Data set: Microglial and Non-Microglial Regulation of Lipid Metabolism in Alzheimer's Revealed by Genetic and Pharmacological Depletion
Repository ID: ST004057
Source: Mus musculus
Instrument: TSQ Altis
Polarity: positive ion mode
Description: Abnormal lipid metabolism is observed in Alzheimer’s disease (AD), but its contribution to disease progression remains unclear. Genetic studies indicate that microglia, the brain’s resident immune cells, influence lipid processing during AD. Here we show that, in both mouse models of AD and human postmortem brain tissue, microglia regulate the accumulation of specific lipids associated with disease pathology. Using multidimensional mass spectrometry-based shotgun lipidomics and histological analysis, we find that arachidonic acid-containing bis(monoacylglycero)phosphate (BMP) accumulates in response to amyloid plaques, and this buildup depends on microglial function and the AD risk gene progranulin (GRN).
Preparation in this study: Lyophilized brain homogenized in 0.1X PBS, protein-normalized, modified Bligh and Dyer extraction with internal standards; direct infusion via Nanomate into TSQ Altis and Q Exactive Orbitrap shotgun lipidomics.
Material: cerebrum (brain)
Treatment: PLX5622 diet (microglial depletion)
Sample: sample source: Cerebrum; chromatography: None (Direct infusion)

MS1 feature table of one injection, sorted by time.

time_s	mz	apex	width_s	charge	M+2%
84	703.8	1.4e5	10	-	-
84	635.8	1.2e5	10	-	-
85	870.3	2.9e5	9	-	-
85	719.3	2.5e5	22	-	-
85	941.5	2.4e5	15	-	-
85	993.7	2.4e5	5	-	-
85	998.7	2.3e5	45	-	-
85	868.2	2.2e5	20	-	-
85	648.3	1.9e5	18	-	-
85	603.2	1.8e5	10	-	-
85	904.2	1.8e5	5	-	-
85	987.4	1.5e5	8	-	-
85	656.8	1.4e5	7	-	-
86	730.1	3.8e5	2	-	-
86	871.0	3.5e5	10	-	-
86	902.4	2.2e5	6	-	-
86	982.1	1.8e5	9	-	-
86	953.8	1.7e5	6	-	-
86	659.9	1.4e5	10	-	-
86	666.7	1.4e5	6	-	-
87	924.5	2.4e5	27	-	-
87	946.6	2.2e5	4	-	-
87	987.0	2.1e5	23	-	-
87	878.2	2.1e5	9	-	-
87	685.3	1.8e5	24	-	-
87	981.1	1.8e5	23	-	-
87	944.6	3.6e5	26	-	-
87	989.2	2.2e5	10	-	-
87	639.0	1.6e5	7	-	-
88	729.2	2.3e5	6	-	-
89	748.8	1.0e6	17	-	-
89	979.6	2.3e5	14	1	-
89	715.2	1.9e5	9	-	-
89	905.2	1.7e5	14	-	-
90	884.2	4.4e5	13	1	-
90	936.5	2.8e5	87	-	-
90	878.9	2.4e5	8	-	-
90	982.6	2.2e5	26	-	-
90	971.4	2.0e5	9	-	-
90	638.7	1.7e5	15	-	-
